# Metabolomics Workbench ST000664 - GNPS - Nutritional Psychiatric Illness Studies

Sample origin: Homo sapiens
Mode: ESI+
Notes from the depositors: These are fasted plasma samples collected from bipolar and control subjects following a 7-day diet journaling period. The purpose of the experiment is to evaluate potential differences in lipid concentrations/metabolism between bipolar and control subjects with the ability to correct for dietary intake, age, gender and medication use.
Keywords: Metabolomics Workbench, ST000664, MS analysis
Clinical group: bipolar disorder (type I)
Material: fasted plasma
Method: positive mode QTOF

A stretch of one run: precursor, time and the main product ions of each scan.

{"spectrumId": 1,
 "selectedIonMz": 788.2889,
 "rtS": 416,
 "ms2": {"125.000": 5.8,"184.073": 100.0,"185.076": 39.3,"186.077": 13.7,"786.073": 9.0}}

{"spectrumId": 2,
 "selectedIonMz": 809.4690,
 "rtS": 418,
 "ms2": {"146.982": 4.0,"184.073": 100.0,"604.536": 7.5,"625.516": 8.1,"626.518": 32.8,"749.504": 7.5,"750.509": 47.3,"786.592": 18.4,"787.599": 4.4,"788.609": 3.8,"791.639": 3.9}}

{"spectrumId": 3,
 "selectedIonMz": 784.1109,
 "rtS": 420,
 "ms2": {"184.073": 100.0,"185.075": 6.4}}

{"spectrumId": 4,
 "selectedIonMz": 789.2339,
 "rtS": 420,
 "ms2": {"125.000": 3.2,"184.074": 100.0,"185.076": 34.1,"186.078": 20.2,"774.598": 8.5,"786.600": 10.6,"787.607": 3.4}}

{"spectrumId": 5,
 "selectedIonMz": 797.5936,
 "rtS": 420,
 "ms2": {"184.073": 100.0,"185.076": 11.9,"625.514": 6.0,"738.503": 3.1,"749.509": 8.3,"786.593": 67.0,"787.595": 5.3}}

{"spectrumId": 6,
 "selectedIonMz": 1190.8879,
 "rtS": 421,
 "ms2": {"184.073": 9.0,"749.503": 4.9,"774.602": 11.8,"775.598": 5.2,"786.597": 100.0,"787.600": 51.1,"788.602": 7.4,"808.578": 80.1,"809.582": 40.1,"810.593": 12.3,"1190.874": 69.2}}

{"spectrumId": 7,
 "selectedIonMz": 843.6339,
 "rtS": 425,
 "ms2": {"184.072": 26.0,"185.079": 4.4,"603.532": 21.0,"740.459": 9.4,"744.563": 26.1,"783.509": 33.9,"784.529": 16.4,"785.590": 100.0,"814.584": 6.0,"814.621": 6.2,"835.612": 3.8}}

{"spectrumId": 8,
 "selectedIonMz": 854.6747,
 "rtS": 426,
 "ms2": {"184.073": 10.5,"796.618": 100.0,"854.664": 21.6}}

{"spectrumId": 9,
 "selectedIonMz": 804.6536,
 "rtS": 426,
 "ms2": {"184.074": 16.2,"746.602": 100.0,"774.601": 4.6,"796.583": 4.1}}

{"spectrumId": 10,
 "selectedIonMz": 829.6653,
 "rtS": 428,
 "ms2": {"184.073": 21.9,"185.078": 1.0,"463.345": 0.7,"769.565": 1.5,"769.599": 1.0,"770.587": 0.7,"770.616": 0.9,"771.609": 20.9,"811.666": 2.7,"812.613": 10.6,"813.624": 2.0,"822.659": 0.8,"824.618": 1.3,"829.667": 100.0}}

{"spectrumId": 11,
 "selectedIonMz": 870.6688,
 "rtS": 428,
 "ms2": {"184.074": 10.8,"812.610": 100.0,"870.663": 13.9}}

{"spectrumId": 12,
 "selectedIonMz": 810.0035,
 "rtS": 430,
 "ms2": {"184.073": 100.0,"750.511": 4.1,"808.008": 3.1}}

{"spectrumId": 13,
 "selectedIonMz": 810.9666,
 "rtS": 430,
 "ms2": {"184.074": 100.0,"786.590": 3.6,"808.580": 5.6}}

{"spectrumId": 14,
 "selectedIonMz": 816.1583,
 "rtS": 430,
 "ms2": {"184.073": 100.0,"185.077": 29.2,"186.077": 26.6,"187.080": 3.9,"633.524": 9.5,"757.512": 45.6,"758.567": 29.3,"797.613": 3.2,"812.618": 9.2,"813.600": 5.5,"813.640": 3.7,"814.648": 3.0}}

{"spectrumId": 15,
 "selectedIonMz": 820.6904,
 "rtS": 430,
 "ms2": {"184.074": 100.0,"762.598": 87.8,"812.609": 12.4,"817.988": 5.3}}

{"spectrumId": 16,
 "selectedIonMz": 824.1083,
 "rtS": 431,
 "ms2": {"184.074": 100.0,"185.075": 5.3,"651.530": 7.4,"652.524": 4.9,"775.526": 10.2,"776.525": 6.1,"812.612": 64.7,"813.618": 56.8,"821.975": 4.1,"824.104": 12.4}}

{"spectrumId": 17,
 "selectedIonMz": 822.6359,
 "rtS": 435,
 "ms2": {"184.074": 18.0,"185.076": 1.7,"763.598": 6.8,"764.604": 40.8,"822.631": 100.0}}

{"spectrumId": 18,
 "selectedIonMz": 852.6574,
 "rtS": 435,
 "ms2": {"184.072": 12.9,"794.602": 100.0,"852.648": 24.7}}

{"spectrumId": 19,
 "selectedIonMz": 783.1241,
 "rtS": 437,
 "ms2": {"184.074": 100.0,"185.078": 6.9,"355.320": 4.7,"599.488": 6.5,"599.551": 14.6,"599.586": 4.7,"600.548": 10.6,"641.530": 6.0,"641.553": 19.2,"642.556": 23.4,"723.550": 34.7,"724.512": 5.3,"724.569": 19.3,"758.560": 6.9,"759.625": 6.9,"760.595": 8.1,"760.642": 3.1,"762.567": 6.2,"762.635": 3.9,"764.624": 3.1,"780.564": 3.1,"781.588": 4.7}}

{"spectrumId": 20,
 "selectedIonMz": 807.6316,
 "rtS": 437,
 "ms2": {"184.073": 4.4,"185.075": 0.9,"579.531": 2.3,"624.564": 13.1,"720.546": 2.3,"748.550": 26.6,"789.613": 1.4,"807.630": 100.0}}

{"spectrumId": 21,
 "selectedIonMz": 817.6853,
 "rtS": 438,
 "ms2": {"184.074": 26.6,"758.517": 5.5,"759.633": 100.0}}

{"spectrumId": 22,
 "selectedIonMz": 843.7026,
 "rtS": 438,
 "ms2": {"184.074": 19.4,"785.652": 100.0}}

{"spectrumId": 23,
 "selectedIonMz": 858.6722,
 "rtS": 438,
 "ms2": {"184.073": 10.4,"675.520": 3.3,"799.527": 3.8,"800.610": 100.0}}

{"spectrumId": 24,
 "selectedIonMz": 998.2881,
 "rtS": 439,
 "ms2": {"221.078": 1.3,"223.062": 1.8,"267.000": 2.5,"281.051": 8.8,"341.016": 7.0,"355.070": 22.7,"359.039": 1.3,"371.104": 23.0,"415.042": 1.7,"429.085": 15.0,"445.122": 13.8,"503.107": 5.7,"503.130": 3.0,"519.117": 1.2,"519.145": 1.4,"725.124": 1.5,"762.591": 2.5,"762.608": 1.8,"788.615": 1.4,"963.214": 1.7,"963.259": 9.1,"998.285": 100.0}}

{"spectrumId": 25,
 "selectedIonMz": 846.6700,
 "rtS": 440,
 "ms2": {"184.074": 12.0,"788.611": 100.0,"846.662": 15.4}}

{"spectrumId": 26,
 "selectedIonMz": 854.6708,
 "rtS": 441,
 "ms2": {"184.073": 11.1,"796.619": 100.0,"854.674": 13.3}}

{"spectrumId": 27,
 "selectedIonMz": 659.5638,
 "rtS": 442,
 "ms2": {"201.164": 6.1,"202.168": 3.2,"267.210": 8.7,"268.214": 8.1,"285.222": 11.5,"286.225": 11.1,"287.238": 3.2,"311.256": 3.7,"312.261": 3.5,"337.273": 15.7,"338.276": 15.6,"339.290": 100.0,"340.293": 98.0,"359.258": 13.5,"360.260": 18.8,"624.502": 84.6,"642.515": 93.7}}

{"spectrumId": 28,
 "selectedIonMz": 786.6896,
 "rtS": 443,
 "ms2": {"125.000": 5.5,"184.074": 100.0,"185.077": 30.0,"768.642": 11.2,"784.117": 8.8}}

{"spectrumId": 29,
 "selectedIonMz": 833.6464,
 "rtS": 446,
 "ms2": {"184.074": 1.5,"605.545": 0.9,"639.495": 2.2,"650.580": 16.0,"746.562": 0.8,"774.573": 24.1,"775.613": 2.7,"830.970": 0.9,"833.646": 100.0}}

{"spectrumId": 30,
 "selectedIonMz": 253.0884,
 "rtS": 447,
 "ms2": {"59.063": 41.7,"116.968": 69.0,"134.978": 6.2,"195.036": 100.0,"253.089": 8.6}}

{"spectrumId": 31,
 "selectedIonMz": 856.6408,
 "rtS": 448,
 "ms2": {"184.073": 17.1,"796.638": 7.5,"798.634": 72.2,"856.641": 100.0}}

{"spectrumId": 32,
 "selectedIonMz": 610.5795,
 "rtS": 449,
 "ms2": {"59.063": 14.5,"95.086": 1.5,"221.084": 3.1,"264.268": 1.1,"281.065": 1.7,"283.274": 3.5,"311.300": 3.6,"313.276": 13.6,"314.270": 4.9,"315.276": 2.4,"337.258": 1.9,"337.284": 1.9,"337.299": 1.9,"339.285": 3.2,"341.295": 1.9,"355.070": 8.3,"416.201": 1.4,"550.973": 1.6,"575.503": 35.6,"593.485": 5.8,"593.520": 13.4,"610.588": 100.0}}

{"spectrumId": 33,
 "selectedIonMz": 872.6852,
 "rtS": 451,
 "ms2": {"184.074": 10.1,"814.629": 100.0,"872.674": 25.6}}

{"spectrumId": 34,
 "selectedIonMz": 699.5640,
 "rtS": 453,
 "ms2": {"59.063": 22.3,"253.254": 1.1,"369.349": 1.0,"429.230": 1.5,"505.433": 1.5,"579.531": 13.6,"579.581": 1.0,"601.515": 27.3,"637.477": 1.1,"639.458": 0.8,"682.529": 0.8,"682.571": 3.1,"697.303": 1.1,"699.565": 100.0}}

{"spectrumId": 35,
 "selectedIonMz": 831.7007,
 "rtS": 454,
 "ms2": {"184.073": 38.9,"773.649": 100.0}}

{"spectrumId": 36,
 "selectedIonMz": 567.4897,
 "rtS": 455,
 "ms2": {"224.237": 3.2,"225.232": 3.8,"236.234": 19.7,"237.243": 20.1,"237.262": 3.2,"254.244": 5.2,"255.249": 6.9,"264.265": 8.6,"265.268": 12.8,"285.237": 4.0,"311.258": 7.6,"313.272": 8.6,"429.311": 3.4,"509.289": 8.1,"531.520": 4.0,"531.535": 6.5,"531.557": 3.3,"549.481": 24.5,"549.539": 100.0,"549.577": 16.8,"567.496": 3.9}}

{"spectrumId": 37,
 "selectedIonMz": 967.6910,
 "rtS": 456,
 "ms2": {"184.073": 14.2,"773.650": 100.0}}

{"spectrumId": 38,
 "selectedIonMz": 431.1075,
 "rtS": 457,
 "ms2": {"116.967": 19.2,"134.976": 3.2,"195.036": 93.2,"237.083": 100.0}}

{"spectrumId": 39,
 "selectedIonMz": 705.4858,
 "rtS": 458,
 "ms2": {"59.065": 0.9,"184.073": 6.0,"185.077": 0.9,"294.315": 1.8,"308.321": 1.4,"313.273": 11.5,"314.279": 15.4,"392.291": 2.8,"392.316": 0.5,"393.299": 8.3,"436.285": 3.8,"466.348": 0.6,"564.566": 4.6,"687.547": 2.0,"687.586": 1.4,"689.511": 5.1,"705.489": 100.0}}

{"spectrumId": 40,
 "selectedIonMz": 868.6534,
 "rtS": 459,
 "ms2": {"184.073": 11.7,"810.600": 100.0,"868.652": 53.6}}

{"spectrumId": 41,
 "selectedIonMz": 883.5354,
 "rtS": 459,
 "ms2": {"184.074": 12.1,"689.507": 63.6,"823.643": 4.6,"824.626": 7.1,"825.660": 100.0,"883.527": 6.4}}

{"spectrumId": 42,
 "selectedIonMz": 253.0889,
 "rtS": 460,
 "ms2": {"59.063": 41.9,"116.968": 68.9,"134.979": 5.4,"195.036": 100.0,"253.088": 11.4}}

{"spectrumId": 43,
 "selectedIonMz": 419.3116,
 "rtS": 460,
 "ms2": {"57.071": 1.1,"59.063": 1.4,"71.083": 3.7,"85.104": 7.7,"93.066": 1.8,"118.922": 2.8,"149.022": 18.1,"162.945": 10.5,"195.031": 0.7,"222.020": 4.2,"256.977": 1.5,"262.248": 3.0,"293.182": 2.4,"314.980": 2.9,"314.991": 1.2,"359.054": 0.9,"384.317": 5.5,"402.290": 2.8,"410.297": 4.6,"410.313": 12.0,"419.312": 100.0}}

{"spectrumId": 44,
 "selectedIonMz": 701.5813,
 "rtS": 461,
 "ms2": {"59.063": 22.7,"616.488": 1.3,"701.576": 100.0}}

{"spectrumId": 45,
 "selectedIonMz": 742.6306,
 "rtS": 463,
 "ms2": {"59.064": 5.3,"100.115": 16.4,"184.075": 43.0,"337.277": 21.2,"344.195": 12.8,"441.316": 4.9,"579.537": 2.8,"646.941": 5.9,"682.458": 6.0,"689.533": 6.1,"707.512": 6.1,"707.544": 13.8,"742.629": 100.0}}

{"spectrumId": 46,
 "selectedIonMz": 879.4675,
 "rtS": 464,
 "ms2": {"125.000": 4.2,"184.074": 34.9,"217.019": 10.3,"612.615": 3.3,"685.432": 100.0,"739.642": 4.8,"795.649": 3.7,"795.676": 13.7,"813.653": 8.8,"813.676": 5.7,"813.707": 9.5,"819.549": 9.9,"819.694": 24.0,"820.600": 7.6,"821.594": 8.9,"821.645": 13.2,"836.691": 3.8,"879.471": 28.7}}

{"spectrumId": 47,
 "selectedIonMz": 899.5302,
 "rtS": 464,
 "ms2": {"184.074": 10.3,"195.038": 5.3,"237.083": 18.5,"839.145": 4.2,"840.646": 3.7,"841.648": 100.0,"899.530": 7.5}}

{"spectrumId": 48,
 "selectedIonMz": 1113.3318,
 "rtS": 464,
 "ms2": {"59.063": 4.8,"803.617": 3.2,"809.619": 1.6,"809.658": 3.3,"820.114": 1.6,"820.654": 6.5,"899.658": 6.8,"1113.320": 100.0}}

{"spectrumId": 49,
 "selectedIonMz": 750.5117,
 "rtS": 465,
 "ms2": {"88.076": 39.8,"184.073": 100.0,"184.094": 7.8,"185.081": 34.1,"186.073": 5.3,"361.262": 14.6,"361.282": 11.0,"439.201": 20.2,"477.297": 25.2,"551.321": 15.8,"575.515": 32.3,"577.531": 13.9,"579.529": 39.4,"579.539": 18.2,"579.577": 13.9,"607.371": 42.7,"626.555": 24.1,"626.590": 36.2,"663.432": 57.0,"663.443": 28.7,"663.468": 19.8,"748.224": 15.8}}

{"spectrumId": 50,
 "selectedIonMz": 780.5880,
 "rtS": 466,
 "ms2": {"184.072": 4.2,"389.302": 30.9,"392.291": 11.6,"466.319": 1.1,"512.314": 1.6,"597.480": 1.1,"639.570": 9.4,"721.458": 2.3,"778.107": 0.9,"780.580": 100.0}}

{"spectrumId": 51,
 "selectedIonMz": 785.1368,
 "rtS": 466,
 "ms2": {"124.997": 6.5,"184.072": 100.0,"185.080": 4.0,"597.442": 3.6,"643.576": 7.4,"750.568": 4.0,"760.561": 4.0,"767.630": 4.0,"782.561": 10.8}}

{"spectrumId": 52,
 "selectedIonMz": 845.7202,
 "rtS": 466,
 "ms2": {"184.073": 20.6,"787.663": 100.0,"845.716": 14.2}}

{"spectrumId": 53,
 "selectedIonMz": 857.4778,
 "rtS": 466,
 "ms2": {"184.073": 17.5,"195.036": 19.0,"762.495": 3.0,"787.676": 7.7,"797.114": 3.1,"797.634": 3.5,"799.661": 100.0,"813.693": 4.8,"857.484": 35.1}}

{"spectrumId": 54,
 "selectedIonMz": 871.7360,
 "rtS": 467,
 "ms2": {"184.073": 18.1,"813.678": 100.0,"871.729": 13.2}}

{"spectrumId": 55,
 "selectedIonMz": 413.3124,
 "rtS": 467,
 "ms2": {"136.933": 3.9,"146.877": 5.7,"148.891": 9.1,"162.947": 14.7,"184.079": 3.0,"190.896": 3.6,"218.013": 3.3,"222.018": 5.0,"232.982": 77.7,"233.990": 4.0,"250.992": 12.9,"264.268": 14.9,"293.006": 85.5,"293.042": 4.7,"311.013": 14.2,"320.216": 3.3,"353.026": 14.5,"353.048": 3.1,"404.312": 28.8,"413.313": 100.0}}

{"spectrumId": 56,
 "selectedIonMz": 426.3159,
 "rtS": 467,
 "ms2": {"86.096": 1.4,"96.077": 0.6,"118.921": 0.9,"162.947": 19.4,"180.956": 4.6,"184.073": 3.7,"222.020": 4.6,"240.036": 3.9,"264.269": 18.6,"285.692": 0.7,"294.228": 0.7,"307.203": 1.7,"374.387": 2.0,"374.396": 0.8,"396.779": 1.3,"404.306": 1.9,"409.394": 0.9,"411.304": 3.0,"417.314": 19.2,"426.319": 100.0}}

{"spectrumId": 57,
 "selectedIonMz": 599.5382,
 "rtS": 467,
 "ms2": {"268.252": 3.6,"296.297": 3.7,"299.258": 15.5,"300.263": 20.7,"313.280": 8.5,"314.273": 8.8,"325.273": 8.6,"326.273": 7.7,"327.288": 3.1,"339.285": 15.1,"340.292": 22.7,"564.507": 100.0,"582.511": 6.1,"582.578": 3.3,"599.542": 30.3}}

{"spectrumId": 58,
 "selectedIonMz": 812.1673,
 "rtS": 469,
 "ms2": {"184.073": 100.0,"185.077": 5.0,"626.581": 23.2,"627.520": 3.6,"627.580": 7.9,"628.590": 10.0,"629.530": 3.8,"652.602": 10.1,"653.592": 5.1,"750.576": 30.0,"751.573": 19.5,"752.584": 20.5,"753.526": 4.1,"753.584": 10.3,"776.595": 21.0,"777.588": 12.8,"777.620": 4.8,"787.663": 56.6,"788.668": 54.9,"809.646": 98.5,"810.649": 73.3,"812.162": 22.9}}

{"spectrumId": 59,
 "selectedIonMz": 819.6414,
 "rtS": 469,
 "ms2": {"184.074": 37.3,"185.077": 4.4,"586.586": 7.1,"604.602": 6.1,"612.606": 8.4,"630.614": 6.8,"636.611": 3.2,"760.609": 21.3,"761.590": 100.0,"766.548": 3.8,"790.112": 13.4,"790.620": 4.3,"817.049": 4.6}}

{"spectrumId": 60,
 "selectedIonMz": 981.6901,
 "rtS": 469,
 "ms2": {"184.073": 14.1,"787.666": 100.0,"981.696": 23.1}}

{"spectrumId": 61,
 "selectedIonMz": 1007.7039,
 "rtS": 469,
 "ms2": {"184.074": 13.0,"813.682": 100.0,"1007.709": 23.2}}

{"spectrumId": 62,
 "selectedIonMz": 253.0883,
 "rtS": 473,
 "ms2": {"59.063": 39.5,"116.968": 68.6,"134.979": 5.8,"195.036": 100.0,"253.088": 12.7}}

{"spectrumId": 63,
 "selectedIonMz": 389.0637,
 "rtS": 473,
 "ms2": {"116.968": 27.5,"134.977": 3.6,"195.036": 100.0,"371.054": 21.4,"389.061": 6.6}}
